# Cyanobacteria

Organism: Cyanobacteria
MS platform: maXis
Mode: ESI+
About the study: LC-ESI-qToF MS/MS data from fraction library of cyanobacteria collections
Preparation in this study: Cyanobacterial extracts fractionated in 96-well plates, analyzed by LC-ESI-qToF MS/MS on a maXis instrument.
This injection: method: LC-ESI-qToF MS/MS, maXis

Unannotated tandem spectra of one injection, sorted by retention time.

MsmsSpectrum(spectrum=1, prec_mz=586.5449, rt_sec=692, peakList={158.959: 64, 206.044: 61, 226.951: 58, 252.269: 60, 254.286: 69, 261.173: 76, 278.245: 52, 307.947: 72, 311.297: 57, 333.259: 54, 415.314: 63, 437.337: 61, 440.263: 88, 447.910: 46, 472.340: 60, 484.342: 70, 491.480: 66, 521.445: 36, 543.666: 60, 578.354: 66, 581.938: 61, 582.467: 52, 582.904: 78, 583.001: 39, 583.385: 60, 583.480: 63, 583.620: 100, 584.187: 69, 584.391: 81, 584.466: 61, 584.542: 54, 584.649: 54})

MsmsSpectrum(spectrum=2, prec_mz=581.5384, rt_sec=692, peakList={142.940: 6, 254.281: 8, 282.316: 18, 311.290: 4, 312.256: 5, 325.179: 5, 450.894: 5, 478.527: 5, 492.563: 5, 493.561: 9, 497.333: 6, 510.546: 5, 511.184: 5, 560.499: 4, 561.477: 4, 578.114: 4, 578.361: 5, 578.489: 5, 578.523: 5, 579.316: 5, 579.424: 5, 579.497: 100, 579.633: 5})

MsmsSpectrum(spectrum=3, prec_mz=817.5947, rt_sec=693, peakList={127.038: 1, 155.151: 1, 259.073: 1, 299.072: 1, 299.194: 1, 311.260: 3, 338.993: 1, 375.198: 1, 455.293: 1, 478.971: 1, 495.291: 20, 496.297: 5, 497.294: 2, 535.286: 2, 563.482: 1, 669.046: 1, 679.457: 1, 747.794: 1, 749.398: 1, 749.519: 100, 749.901: 1, 750.048: 1, 750.189: 1, 750.521: 43, 751.524: 12, 752.527: 3, 754.616: 1, 771.495: 7, 771.590: 1, 772.506: 3, 813.535: 1, 814.703: 1, 815.082: 1, 815.521: 1, 817.601: 1})

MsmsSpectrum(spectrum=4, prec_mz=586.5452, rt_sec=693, peakList={330.308: 57, 393.271: 53, 469.296: 48, 513.170: 65, 553.330: 46, 565.117: 47, 566.291: 51, 582.893: 58, 583.307: 49, 583.401: 100, 583.483: 34, 583.633: 61, 583.917: 62, 584.384: 48, 584.487: 32, 584.557: 46, 584.744: 52, 584.874: 72})

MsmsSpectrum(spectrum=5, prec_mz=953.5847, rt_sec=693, peakList={185.136: 5, 207.093: 5, 226.952: 8, 247.137: 5, 255.232: 5, 293.299: 7, 294.168: 5, 299.069: 8, 299.186: 5, 312.256: 5, 444.443: 6, 459.229: 5, 495.289: 25, 532.230: 5, 533.462: 5, 535.284: 10, 560.147: 6, 568.224: 5, 600.433: 5, 670.277: 5, 673.397: 5, 713.551: 5, 738.940: 5, 749.516: 100, 750.523: 20, 751.523: 15, 771.501: 9, 772.424: 5, 817.503: 7, 907.470: 15, 908.496: 9, 909.494: 7, 938.574: 6, 950.578: 6, 950.679: 5, 950.759: 6})

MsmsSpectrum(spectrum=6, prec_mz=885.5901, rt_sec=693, peakList={139.147: 3, 157.093: 3, 175.104: 3, 203.058: 3, 252.095: 3, 276.171: 3, 282.115: 3, 306.290: 3, 312.140: 3, 375.221: 3, 387.171: 3, 444.313: 3, 455.234: 3, 466.468: 3, 490.426: 3, 495.294: 14, 496.295: 6, 497.299: 3, 515.251: 3, 535.308: 3, 663.462: 4, 748.850: 3, 749.517: 100, 749.616: 3, 749.699: 6, 749.803: 3, 750.518: 57, 751.518: 16, 752.541: 4, 827.575: 3, 839.519: 3, 865.524: 3, 866.495: 3, 867.503: 4, 883.660: 3, 883.773: 3})

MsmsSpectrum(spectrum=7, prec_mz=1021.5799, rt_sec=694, peakList={142.940: 7, 259.234: 8, 330.265: 8, 388.389: 7, 415.362: 8, 419.187: 7, 444.343: 9, 447.949: 9, 460.347: 7, 464.944: 10, 495.290: 22, 497.302: 7, 519.472: 7, 522.461: 7, 535.289: 20, 633.459: 9, 647.316: 8, 691.282: 7, 698.494: 8, 723.546: 9, 749.516: 100, 750.520: 24, 751.519: 10, 771.500: 12, 772.502: 17, 774.488: 7, 794.518: 7, 867.871: 8, 871.615: 8, 877.847: 8, 972.478: 8, 975.456: 26, 997.004: 8, 1017.705: 8, 1019.763: 9, 1019.953: 7})

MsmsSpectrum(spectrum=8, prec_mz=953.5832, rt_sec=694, peakList={158.963: 8, 237.223: 8, 242.108: 7, 258.930: 7, 273.196: 9, 282.064: 7, 283.252: 8, 299.193: 10, 301.120: 8, 402.363: 7, 464.300: 8, 494.559: 11, 495.290: 13, 496.296: 15, 519.395: 8, 535.271: 11, 536.286: 7, 544.324: 7, 571.321: 7, 586.468: 7, 749.518: 100, 749.885: 7, 750.524: 39, 751.520: 15, 752.509: 8, 771.500: 9, 818.501: 8, 821.576: 8, 894.866: 8, 907.471: 18, 908.474: 18, 949.552: 9, 949.588: 10, 950.563: 9, 951.103: 7, 951.627: 7})

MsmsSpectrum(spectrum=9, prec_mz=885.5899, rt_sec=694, peakList={138.056: 4, 157.101: 4, 226.956: 4, 258.133: 5, 275.110: 4, 282.118: 4, 303.157: 4, 320.261: 4, 333.160: 4, 365.168: 4, 415.322: 4, 472.236: 4, 473.317: 5, 495.292: 25, 496.297: 5, 516.230: 5, 516.723: 4, 528.303: 4, 605.451: 4, 626.318: 6, 627.319: 4, 643.378: 6, 684.466: 4, 709.390: 6, 746.374: 5, 746.646: 4, 749.516: 100, 749.630: 7, 750.522: 54, 751.527: 12, 799.531: 7, 827.522: 4, 866.490: 5, 867.524: 4, 881.857: 5, 883.803: 4})

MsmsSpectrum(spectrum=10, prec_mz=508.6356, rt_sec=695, peakList={231.148: 77, 247.203: 75, 254.282: 77, 255.283: 94, 256.253: 85, 257.271: 75, 270.316: 67, 353.341: 67, 371.174: 88, 423.402: 88, 427.712: 75, 467.453: 81, 490.505: 81, 505.336: 60, 506.337: 60, 506.427: 100, 506.562: 83})

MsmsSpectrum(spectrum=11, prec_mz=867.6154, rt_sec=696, peakList={116.071: 2, 146.117: 2, 219.138: 2, 259.083: 2, 280.113: 2, 294.245: 3, 299.071: 3, 301.220: 3, 306.283: 2, 313.269: 2, 314.310: 2, 347.194: 3, 442.224: 2, 453.106: 2, 497.306: 13, 497.387: 2, 498.309: 8, 534.252: 2, 537.299: 4, 543.291: 4, 544.299: 2, 633.405: 2, 666.476: 2, 799.458: 2, 799.532: 100, 800.536: 53, 801.538: 14, 802.316: 2, 802.543: 4, 803.535: 2, 821.511: 9, 822.520: 2, 823.531: 2, 852.509: 2, 854.082: 2, 865.591: 3})

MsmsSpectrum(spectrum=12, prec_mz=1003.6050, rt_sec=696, peakList={184.095: 11, 226.950: 18, 231.058: 9, 259.087: 10, 260.078: 9, 264.188: 12, 299.074: 17, 301.210: 10, 352.120: 10, 385.216: 9, 430.916: 12, 438.495: 10, 465.279: 8, 475.320: 9, 487.575: 10, 494.563: 15, 495.591: 11, 497.306: 24, 537.294: 14, 537.347: 9, 538.353: 11, 543.276: 12, 577.378: 9, 583.279: 14, 741.404: 12, 751.521: 8, 799.534: 100, 799.862: 8, 800.532: 39, 801.536: 19, 802.535: 11, 821.509: 19, 957.486: 21, 957.694: 9, 1000.539: 12, 1000.716: 12})
